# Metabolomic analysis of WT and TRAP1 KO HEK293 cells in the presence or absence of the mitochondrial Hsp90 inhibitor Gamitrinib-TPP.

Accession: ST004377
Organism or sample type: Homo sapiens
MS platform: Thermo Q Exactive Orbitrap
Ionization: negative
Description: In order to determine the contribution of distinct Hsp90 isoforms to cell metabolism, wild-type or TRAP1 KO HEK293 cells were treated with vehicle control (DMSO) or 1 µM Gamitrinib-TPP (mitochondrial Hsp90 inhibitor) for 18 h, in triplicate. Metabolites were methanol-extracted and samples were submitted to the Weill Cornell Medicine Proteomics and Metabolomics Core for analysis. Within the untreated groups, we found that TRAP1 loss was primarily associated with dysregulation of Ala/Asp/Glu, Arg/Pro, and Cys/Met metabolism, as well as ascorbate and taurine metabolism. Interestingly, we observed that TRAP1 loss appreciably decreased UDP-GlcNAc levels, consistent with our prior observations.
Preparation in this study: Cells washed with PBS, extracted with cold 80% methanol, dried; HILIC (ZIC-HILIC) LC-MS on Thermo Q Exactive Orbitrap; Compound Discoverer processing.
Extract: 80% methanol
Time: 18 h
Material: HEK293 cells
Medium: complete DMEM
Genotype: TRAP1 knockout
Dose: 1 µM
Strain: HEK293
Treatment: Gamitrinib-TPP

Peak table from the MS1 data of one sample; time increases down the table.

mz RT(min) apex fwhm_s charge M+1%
102.020 20.65 8.2e4 7 - -
196.985 20.65 8.2e4 7 - -
349.979 20.65 7.7e4 7 1 8
88.004 20.65 6.5e4 5 - -
116.035 20.65 6.3e4 4 - -
96.009 20.65 6.2e4 5 - -
87.009 20.65 6.1e4 5 - -
85.004 20.65 5.6e4 10 - -
84.009 20.65 5.2e4 7 - -
132.030 20.65 4.9e4 4 - -
88.988 20.65 4.4e4 5 - -
86.025 20.65 4.4e4 7 - -
112.004 20.65 4.4e4 5 - -
111.020 20.65 4.3e4 8 - -
113.036 20.65 4.0e4 5 - -
100.004 20.65 4.0e4 5 - -
97.041 20.65 3.7e4 8 - -
244.983 20.65 3.5e4 7 - -
90.020 20.65 3.4e4 6 - -
118.999 20.65 2.9e4 4 - -
118.015 20.65 2.9e4 7 - -
109.041 20.65 2.9e4 8 - -
125.036 20.65 2.8e4 5 - -
74.025 20.65 2.6e4 7 - -
126.965 20.65 2.6e4 5 - -
107.025 20.65 2.5e4 11 - -
126.020 20.65 2.3e4 4 - -
92.026 20.65 2.3e4 5 - -
146.966 20.74 1.9e5 6 - -
168.989 20.74 1.6e5 6 - -
232.925 20.74 8.7e4 6 - -
194.906 20.74 7.6e4 4 - -
174.947 20.74 7.1e4 6 - -
166.994 20.74 7.0e4 6 - -
128.036 20.74 6.5e4 6 - -
201.026 20.74 6.3e4 6 - -
116.929 20.74 6.2e4 6 - -
232.979 20.74 6.0e4 6 - -
217.003 20.74 5.9e4 6 - -
178.973 20.74 3.9e4 6 - -
173.958 20.74 3.7e4 6 - -
181.948 20.74 3.4e4 6 - -
310.903 20.74 3.1e4 7 - -
154.948 20.74 3.1e4 7 - -
235.954 20.74 2.9e4 7 - -
176.984 20.74 2.7e4 7 - -
176.936 20.74 2.4e4 7 - -
165.986 20.81 1.2e5 10 - -
349.979 20.81 6.5e4 10 - -
196.985 20.81 6.0e4 10 - -
75.009 20.90 2.9e5 11 - -
94.981 20.90 2.7e5 11 - -
255.233 20.90 2.5e5 10 - -
242.986 20.90 2.0e5 11 1 5
117.020 20.90 1.7e5 10 - -
146.966 20.90 1.6e5 11 - -
85.004 20.90 1.2e5 11 - -
114.020 20.90 1.1e5 11 - -
97.041 20.90 1.0e5 11 - -
84.009 20.90 9.9e4 11 - -
106.041 20.90 9.9e4 11 - -
232.925 20.90 9.7e4 11 - -
133.014 20.90 9.3e4 10 - -
232.979 20.90 9.1e4 11 - -
88.004 20.90 9.0e4 11 - -
99.007 20.90 8.9e4 11 - -
96.009 20.90 8.4e4 11 - -
102.020 20.90 8.4e4 11 - -
72.993 20.90 8.3e4 11 - -
107.025 20.90 7.9e4 11 - -
95.025 20.90 7.8e4 11 - -
168.990 20.90 7.7e4 7 - -
111.020 20.90 7.6e4 11 - -
86.025 20.90 7.5e4 11 - -
128.036 20.90 7.4e4 11 - -
113.036 20.90 7.2e4 11 - -
109.041 20.90 7.2e4 11 - -
87.009 20.90 6.7e4 11 - -
92.026 20.90 6.1e4 11 - -
116.036 20.90 6.0e4 11 - -
182.964 20.90 5.8e4 11 - -
174.947 20.90 5.7e4 11 - -
125.036 20.90 5.6e4 11 - -
100.004 20.90 5.3e4 11 - -
122.036 20.90 5.1e4 11 - -
112.004 20.90 4.9e4 11 - -
136.052 20.90 4.9e4 11 - -
88.988 20.90 4.9e4 11 - -
108.021 20.90 4.5e4 11 - -
78.959 20.90 4.5e4 11 - -
74.025 20.90 4.3e4 11 - -
89.043 20.90 4.1e4 11 - -
178.973 20.90 3.7e4 11 - -
217.003 20.90 3.5e4 11 - -
201.026 20.90 3.5e4 11 - -
112.986 20.90 3.4e4 11 - -
82.030 20.90 3.4e4 11 - -
89.996 20.90 3.3e4 11 - -
90.020 20.90 3.3e4 11 - -
112.999 20.90 3.1e4 11 - -
100.986 20.90 2.5e4 11 - -
152.047 20.90 2.4e4 11 - -
132.030 20.90 2.3e4 18 - -
283.265 21.04 2.2e5 15 - -
165.986 21.09 1.5e5 15 - -
178.973 21.11 7.1e4 15 - -
310.903 21.11 6.9e4 17 - -
201.026 21.11 5.7e4 14 1 9
370.869 21.11 5.1e4 17 1 24
235.954 21.11 5.1e4 15 - -
252.925 21.11 4.9e4 14 - -
195.906 21.11 4.1e4 12 - -
254.962 21.11 3.6e4 12 - -
176.984 21.11 3.6e4 15 - -
292.892 21.11 3.6e4 17 - -
181.948 21.11 3.5e4 22 - -
208.935 21.11 3.4e4 15 - -
216.929 21.11 3.1e4 17 - -
313.932 21.11 2.7e4 12 - -
233.925 21.11 2.7e4 12 - -
156.991 21.11 2.5e4 23 - -
232.925 21.13 2.1e5 14 - -
146.966 21.13 1.3e5 11 - -
232.979 21.13 1.1e5 24 - -
116.929 21.13 1.0e5 14 - -
174.947 21.13 9.9e4 15 - -
173.958 21.13 6.2e4 17 1 14
154.948 21.13 5.5e4 8 - -
217.003 21.13 5.4e4 15 - -
194.947 21.13 3.4e4 26 - -
166.994 21.20 1.2e5 16 - -
114.020 21.20 5.1e4 15 - -
221.025 21.20 4.8e4 15 - -
179.014 21.20 3.0e4 20 - -
194.906 21.22 2.4e5 17 - -
191.020 21.22 6.6e4 14 1 6
97.041 21.25 2.8e4 4 - -
100.004 21.27 2.7e5 5 - -
94.981 21.27 2.5e5 10 - -
82.030 21.27 2.4e5 4 - -
128.036 21.27 2.2e5 14 - -
119.035 21.27 2.1e5 7 - -
89.025 21.27 1.9e5 4 - -
242.985 21.27 1.4e5 7 - -
87.020 21.27 8.8e4 4 - -
103.999 21.27 6.5e4 5 - -
244.983 21.27 4.6e4 7 - -
78.959 21.27 3.8e4 12 - -
156.002 21.27 2.6e4 9 - -
87.009 21.29 2.1e5 4 - -
89.043 21.29 1.8e5 10 - -
90.020 21.29 1.7e5 12 - -
121.041 21.29 1.5e5 10 - -
104.026 21.29 1.5e5 10 - -
101.036 21.29 1.1e5 10 - -
84.028 21.29 1.1e5 10 - -
107.036 21.29 7.6e4 4 - -
121.028 21.29 7.2e4 10 - -
117.031 21.29 6.8e4 5 - -
94.030 21.29 6.5e4 10 - -
91.004 21.29 6.2e4 10 - -
82.041 21.29 5.9e4 13 - -
105.019 21.29 4.9e4 15 - -
94.041 21.29 4.7e4 10 - -
111.056 21.29 4.4e4 9 - -
80.025 21.29 4.1e4 15 - -
121.052 21.29 3.7e4 14 - -
81.046 21.29 3.2e4 12 - -
104.035 21.29 3.2e4 15 - -
124.052 21.36 3.0e5 4 - -
120.020 21.36 2.9e5 5 - -
152.047 21.36 2.9e5 5 1 8
132.030 21.36 2.7e5 8 - -
139.051 21.36 2.6e5 8 - -
131.036 21.36 2.6e5 4 - -
140.047 21.36 2.6e5 9 - -
150.031 21.36 2.5e5 4 - -
155.046 21.36 2.5e5 4 - -
112.004 21.36 2.4e5 13 - -
126.031 21.36 2.2e5 5 - -
116.026 21.36 2.2e5 4 - -
135.020 21.36 2.1e5 6 - -
123.020 21.36 2.1e5 5 - -
164.047 21.36 2.1e5 6 - -
126.020 21.36 2.1e5 5 - -
153.031 21.36 2.0e5 5 - -
127.015 21.36 2.0e5 5 - -
127.051 21.36 1.9e5 9 - -
119.025 21.36 1.7e5 4 - -
169.062 21.36 1.7e5 12 - -
130.041 21.36 1.6e5 6 - -
149.047 21.36 1.6e5 6 - -
166.994 21.36 1.6e5 5 - -
129.031 21.36 1.6e5 5 - -
144.030 21.36 1.6e5 6 - -
163.063 21.36 1.5e5 5 - -
115.015 21.36 1.5e5 13 - -
132.020 21.36 1.5e5 4 - -
130.015 21.36 1.4e5 5 - -
118.041 21.36 1.4e5 4 - -
115.051 21.36 1.4e5 6 - -
145.052 21.36 1.4e5 4 - -
154.062 21.36 1.4e5 9 - -
82.017 21.36 1.4e5 9 - -
109.004 21.36 1.4e5 13 - -
110.025 21.36 1.4e5 10 - -
118.015 21.36 1.3e5 13 - -
151.051 21.36 1.3e5 6 - -
143.046 21.36 1.3e5 9 - -
167.046 21.36 1.3e5 6 - -
147.032 21.36 1.3e5 4 - -
139.015 21.36 1.3e5 5 - -
171.041 21.36 1.2e5 5 - -
156.030 21.36 1.2e5 6 - -
112.041 21.36 1.1e5 9 - -
168.041 21.36 1.1e5 9 - -
136.015 21.36 1.1e5 5 - -
107.013 21.36 1.0e5 11 - -
184.961 21.36 1.0e5 18 - -
115.004 21.36 1.0e5 5 - -
172.025 21.36 8.6e4 6 - -
162.067 21.36 7.8e4 8 - -
191.020 21.36 7.6e4 4 - -
148.025 21.36 7.6e4 6 - -
175.025 21.36 7.5e4 6 - -
169.026 21.36 7.4e4 5 - -
142.026 21.36 7.2e4 5 - -
183.041 21.36 7.1e4 8 - -
159.031 21.36 7.0e4 8 - -
130.051 21.36 6.8e4 9 - -
142.015 21.36 6.4e4 6 - -
107.997 21.36 5.6e4 13 - -
145.026 21.36 5.3e4 8 - -
159.068 21.36 5.1e4 6 - -
198.052 21.36 4.9e4 8 - -
167.057 21.36 4.9e4 8 - -
165.031 21.36 4.9e4 8 - -
123.031 21.36 4.8e4 8 - -
115.999 21.36 4.8e4 6 - -
163.026 21.36 4.7e4 13 - -
151.015 21.36 4.7e4 6 - -
127.999 21.36 4.7e4 8 - -
145.016 21.36 4.6e4 4 - -
83.997 21.36 4.5e4 10 - -
151.026 21.36 4.4e4 6 - -
188.058 21.36 4.3e4 9 - -
142.051 21.36 4.2e4 5 - -
207.052 21.36 4.1e4 9 - -
187.036 21.36 4.0e4 9 - -
128.997 21.36 4.0e4 5 - -
143.010 21.36 3.9e4 9 - -
158.046 21.36 3.7e4 6 - -
206.057 21.36 3.6e4 6 - -
119.049 21.36 3.6e4 5 - -
203.058 21.36 3.5e4 6 - -
130.029 21.36 3.4e4 6 - -
126.056 21.36 3.4e4 6 - -
196.037 21.36 3.3e4 9 - -
175.036 21.36 3.2e4 14 - -
197.057 21.36 3.1e4 5 - -
201.052 21.36 3.0e4 15 - -
223.084 21.36 2.9e4 6 - -
129.039 21.36 2.9e4 5 - -
147.041 21.36 2.9e4 10 - -
171.068 21.36 2.8e4 5 - -
178.026 21.36 2.7e4 15 - -
143.108 21.36 2.6e4 6 - -
160.062 21.36 2.4e4 10 - -
144.042 21.36 2.4e4 22 - -
158.057 21.36 2.3e4 21 - -
87.009 21.38 3.1e5 8 - -
74.025 21.38 2.9e5 9 - -
97.004 21.38 2.7e5 9 - -
110.036 21.38 2.5e5 5 1 4
80.002 21.38 2.4e5 9 - -
94.005 21.38 1.9e5 8 - -
118.005 21.38 1.4e5 5 - -
89.015 21.38 9.0e4 8 - -
100.041 21.38 9.0e4 8 - -
72.009 21.38 8.8e4 8 - -
79.030 21.38 7.5e4 12 - -
105.046 21.38 5.9e4 12 - -
96.020 21.38 5.8e4 12 - -
108.057 21.38 5.7e4 6 - -
141.021 21.38 5.6e4 4 - -
159.041 21.38 5.4e4 18 - -
102.010 21.38 5.3e4 9 - -
84.020 21.38 5.2e4 15 - -
98.012 21.38 4.8e4 11 - -
157.062 21.38 4.7e4 17 - -
99.992 21.38 4.5e4 10 - -
85.041 21.38 4.2e4 12 - -
112.052 21.38 4.1e4 12 - -
144.020 21.38 4.1e4 4 - -
123.039 21.38 3.7e4 10 - -
128.013 21.38 3.5e4 4 - -
128.047 21.38 3.3e4 19 - -
98.044 21.38 3.2e4 15 - -
112.028 21.38 3.0e4 10 - -
86.000 21.38 2.9e4 11 - -
71.014 21.38 2.9e4 12 - -
105.033 21.38 2.8e4 9 - -
121.016 21.38 2.6e4 14 - -
90.010 21.42 2.3e5 9 - -
131.036 21.48 2.9e5 9 - -
140.047 21.48 2.7e5 9 - -
135.020 21.48 1.9e5 9 - -
119.025 21.48 1.8e5 9 - -
153.031 21.48 1.7e5 9 - -
167.046 21.48 1.2e5 9 - -
133.052 21.48 9.7e4 8 - -
112.986 21.48 9.5e4 17 - -
140.035 21.48 7.8e4 14 - -
78.919 21.48 6.8e4 15 - -
118.999 21.48 6.3e4 14 - -
92.012 21.48 4.8e4 17 - -
141.021 21.48 4.7e4 8 - -
128.010 21.48 4.4e4 9 - -
151.015 21.48 3.6e4 8 - -
129.039 21.48 3.2e4 9 - -
188.020 21.48 2.6e4 6 - -
172.063 21.48 2.6e4 14 - -
158.036 21.48 2.3e4 17 - -
86.025 21.50 2.1e5 8 - -
166.042 21.50 2.9e4 13 - -
166.994 21.55 2.6e5 4 - -
145.052 21.55 1.9e5 4 - -
156.030 21.55 1.5e5 4 - -
115.004 21.55 1.2e5 8 - -
73.030 21.55 8.9e4 8 - -
157.052 21.55 8.2e4 4 - -
169.026 21.55 7.5e4 9 - -
142.051 21.55 6.9e4 8 - -
227.015 21.55 4.3e4 9 - -
158.046 21.55 4.2e4 9 - -
157.014 21.55 4.1e4 6 - -
118.051 21.55 3.7e4 8 - -
154.051 21.55 3.4e4 6 - -
117.056 21.55 3.3e4 8 - -
114.056 21.55 2.9e4 9 - -
169.962 21.55 2.6e4 9 - -
130.087 21.55 2.4e4 8 - -
